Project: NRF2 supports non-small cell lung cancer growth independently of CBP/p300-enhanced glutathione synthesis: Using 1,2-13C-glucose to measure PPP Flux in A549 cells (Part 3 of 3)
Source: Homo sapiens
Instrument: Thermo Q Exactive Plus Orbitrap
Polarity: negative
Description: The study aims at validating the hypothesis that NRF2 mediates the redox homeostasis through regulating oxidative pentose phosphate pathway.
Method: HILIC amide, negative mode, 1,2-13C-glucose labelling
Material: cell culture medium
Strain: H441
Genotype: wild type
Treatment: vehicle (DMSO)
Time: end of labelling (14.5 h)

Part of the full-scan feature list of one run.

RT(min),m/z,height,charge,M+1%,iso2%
3.58,167.082,1.0e5,-,-,-
3.58,246.121,2.6e5,-,-,-
3.58,248.089,1.5e5,-,-,-
3.59,112.998,9.1e4,-,-,-
3.59,134.046,5.2e5,-,-,-
3.59,95.980,1.1e5,-,-,-
3.59,286.025,8.6e4,-,-,-
3.60,125.899,2.5e5,-,-,-
3.60,366.993,9.9e4,-,-,-
3.60,76.969,9.1e4,-,-,-
3.60,232.924,6.9e5,-,-,-
3.60,140.963,1.8e5,-,-,-
3.60,248.849,1.5e5,-,-,-
3.60,116.887,1.2e5,-,-,-
3.60,217.105,8.6e4,-,-,-
3.61,220.995,3.3e5,-,-,-
3.61,99.924,2.7e5,-,-,-
3.61,391.908,1.1e5,-,-,-
3.61,179.539,1.1e5,-,-,-
3.61,141.008,8.6e4,-,-,-
3.61,404.077,2.2e5,-,-,-
3.62,201.534,3.6e5,-,-,-
3.62,370.869,8.2e4,-,-,-
3.62,94.028,8.1e4,-,-,-
3.63,159.938,3.5e5,-,-,-
3.63,125.899,1.8e5,-,-,-
3.63,405.081,7.8e4,-,-,-
3.63,157.544,1.1e5,-,-,-
3.63,152.999,9.4e4,-,-,-
3.64,141.023,1.9e5,-,-,-
3.64,217.011,1.7e5,-,-,-
3.64,202.036,1.2e5,-,-,-
3.64,342.062,6.2e5,-,-,-
3.64,171.065,6.2e5,1,11,-
3.64,127.075,1.6e5,-,-,-
3.64,116.923,1.3e5,-,-,-
3.64,193.013,9.3e4,-,-,-
3.64,122.023,7.8e4,-,-,-
3.64,157.993,7.7e4,-,-,-
3.65,141.070,2.3e5,-,-,-
3.65,173.081,2.2e5,-,-,-
3.65,143.990,2.1e5,-,-,-
3.65,456.995,1.5e5,-,-,-
3.65,116.968,1.5e5,-,-,-
3.65,233.924,1.4e5,-,-,-
3.65,218.998,1.3e5,-,-,-
3.65,269.212,1.0e5,-,-,-
3.65,82.028,2.3e5,-,-,-
3.65,432.084,1.1e5,-,-,-
3.66,129.055,5.0e5,-,-,-
3.66,60.019,2.3e5,-,-,-
3.66,141.010,2.0e5,-,-,-
3.66,116.923,1.5e5,-,-,-
3.66,129.018,1.3e5,-,-,-
3.66,343.065,1.3e5,-,-,-
3.66,60.014,1.2e5,-,-,-
3.66,117.018,9.2e5,-,-,-
3.66,116.933,4.1e5,-,-,-
3.66,159.029,1.2e5,-,-,-
3.66,283.028,1.2e5,-,-,-
3.66,148.969,1.1e5,-,-,-
3.66,170.045,1.0e5,-,-,-
3.67,115.039,7.2e5,-,-,-
3.67,122.023,9.1e4,-,-,-
3.67,141.021,2.6e5,-,-,-
3.67,249.099,1.8e5,-,-,-
3.67,434.051,8.3e4,-,-,-
3.67,159.941,7.9e4,-,-,-
3.69,110.023,1.2e5,-,-,-
3.69,392.907,8.1e4,-,-,-
3.69,270.889,1.2e5,-,-,-
3.69,216.899,8.8e4,-,-,-
3.69,122.023,8.8e4,-,-,-
3.70,117.018,1.0e6,-,-,-
3.70,299.006,1.0e6,1,12,-
3.70,140.962,2.4e5,-,-,-
3.70,61.971,1.9e5,-,-,-
3.70,248.846,1.9e5,-,-,-
3.70,61.988,1.4e5,-,-,-
3.70,292.946,2.4e5,-,-,-
3.70,301.035,9.9e4,-,-,-
3.70,122.032,8.7e4,-,-,-
3.70,232.979,1.0e6,-,-,-
3.70,154.946,8.9e5,-,-,-
3.70,116.933,3.5e5,-,-,-
3.70,125.899,2.1e5,-,-,-
3.70,217.011,1.8e5,-,-,-
3.70,184.009,1.4e5,-,-,-
3.70,114.018,1.4e5,-,-,-
3.70,224.877,1.3e5,-,-,-
3.70,355.978,1.3e5,-,-,-
3.71,223.019,6.6e5,-,-,-
3.71,284.056,2.5e5,1,24,-
3.71,119.946,1.2e5,-,-,-
3.71,148.905,9.9e4,-,-,-
3.71,248.956,9.5e4,-,-,-
3.71,102.055,8.7e4,-,-,-
3.71,185.081,9.9e4,-,-,-
3.71,201.076,7.7e4,-,-,-
3.72,124.000,6.1e5,-,-,-
3.72,125.899,2.4e5,-,-,-
3.72,219.007,1.8e5,-,-,-
3.72,363.057,1.7e5,2,48,-
3.72,60.031,1.5e5,-,-,-
3.72,121.028,8.1e5,-,-,-
3.72,116.933,3.1e5,-,-,-
3.72,256.961,1.8e5,-,-,-
3.72,117.054,1.4e5,-,-,-
3.72,448.078,1.4e5,-,-,-
3.72,116.924,1.2e5,-,-,-
3.72,116.971,1.2e5,-,-,-
3.72,234.975,1.1e5,-,-,-
3.72,334.939,8.7e4,-,-,-
3.72,181.008,8.1e4,-,-,-
3.73,169.877,3.6e5,-,-,-
3.73,141.011,2.1e5,-,-,-
3.73,355.065,1.8e5,-,-,-
3.73,116.886,1.5e5,-,-,-
3.73,116.923,1.2e5,-,-,-
3.73,446.099,1.1e5,-,-,-
3.74,415.075,2.1e5,-,-,-
3.74,199.097,8.0e4,-,-,-
3.74,116.933,3.8e5,-,-,-
3.74,141.010,2.1e5,-,-,-
3.74,327.057,1.7e5,-,-,-
3.74,355.567,8.0e4,-,-,-
3.74,276.381,7.7e4,-,-,-
3.75,173.045,8.4e5,-,-,-
3.75,189.050,2.7e5,-,-,-
3.75,217.011,2.0e5,-,-,-
3.75,103.955,9.0e4,-,-,-
3.75,125.899,2.3e5,-,-,-
3.75,237.952,2.1e5,-,-,-
3.75,174.961,1.0e5,-,-,-
3.75,218.963,8.5e4,-,-,-
3.76,188.056,3.2e5,-,-,-
3.76,249.100,1.7e5,-,-,-
3.76,387.026,1.4e5,-,-,-
3.76,155.070,9.3e4,-,-,-
3.76,141.070,2.3e5,-,-,-
3.76,122.023,8.8e4,-,-,-
3.77,159.065,2.4e5,-,-,-
3.77,116.968,1.4e5,-,-,-
3.77,415.577,1.1e5,-,-,-
3.77,116.923,1.2e5,-,-,-
3.77,418.057,9.0e4,-,-,-
3.77,211.170,8.7e4,-,-,-
3.77,359.015,8.0e4,-,-,-
3.78,217.011,2.0e5,-,-,-
3.78,321.064,1.2e5,-,-,-
3.78,137.026,8.8e4,-,-,-
3.78,305.023,2.7e5,-,-,-
3.78,115.039,7.0e5,-,-,-
3.78,140.961,2.3e5,-,-,-
3.78,100.003,1.6e5,-,-,-
3.78,234.921,1.0e5,-,-,-
3.79,116.933,3.7e5,-,-,-
3.79,248.846,1.8e5,-,-,-
3.79,187.060,1.4e5,-,-,-
3.79,334.054,7.8e4,-,-,-
3.80,152.985,7.8e4,-,-,-
3.80,157.050,1.6e5,-,-,-
3.80,350.067,9.5e4,-,-,-
3.81,129.055,4.5e5,-,-,-
3.81,118.932,1.9e5,-,-,-
3.81,134.046,6.0e5,-,-,-
3.81,401.078,2.0e5,2,34,-
3.81,116.923,1.2e5,-,-,-
3.82,217.011,1.9e5,-,-,-
3.82,116.933,3.9e5,-,-,-
3.82,143.070,3.3e5,-,-,-
3.82,364.727,1.2e5,3,60,-
3.82,116.924,1.0e5,-,-,-
3.83,141.020,3.9e5,-,-,-
3.84,145.049,9.8e5,1,8,-
3.84,115.002,3.1e5,-,-,-
3.84,141.070,2.1e5,-,-,-
3.84,290.894,1.1e5,-,-,-
3.84,136.025,8.4e4,-,-,-
3.85,299.056,4.1e5,-,-,-
3.85,169.876,3.1e5,-,-,-
3.85,201.996,1.7e5,-,-,-
3.85,60.031,1.6e5,-,-,-
3.85,214.987,1.0e5,-,-,-
3.85,175.060,9.4e4,-,-,-
3.85,253.217,8.0e4,-,-,-
3.85,122.023,7.7e4,-,-,-
3.85,99.007,7.1e5,-,-,-
3.85,216.944,2.4e5,-,-,-
3.85,130.991,1.8e5,-,-,-
3.85,249.100,1.7e5,-,-,-
3.85,62.003,1.7e5,-,-,-
3.85,141.011,1.7e5,-,-,-
3.85,425.049,1.1e5,-,-,-
3.85,290.984,9.8e4,-,-,-
3.86,369.097,1.6e5,-,-,-
3.86,85.028,1.4e5,-,-,-
3.86,134.893,3.9e5,-,-,-
3.86,161.044,3.2e5,-,-,-
3.86,179.056,9.4e4,-,-,-
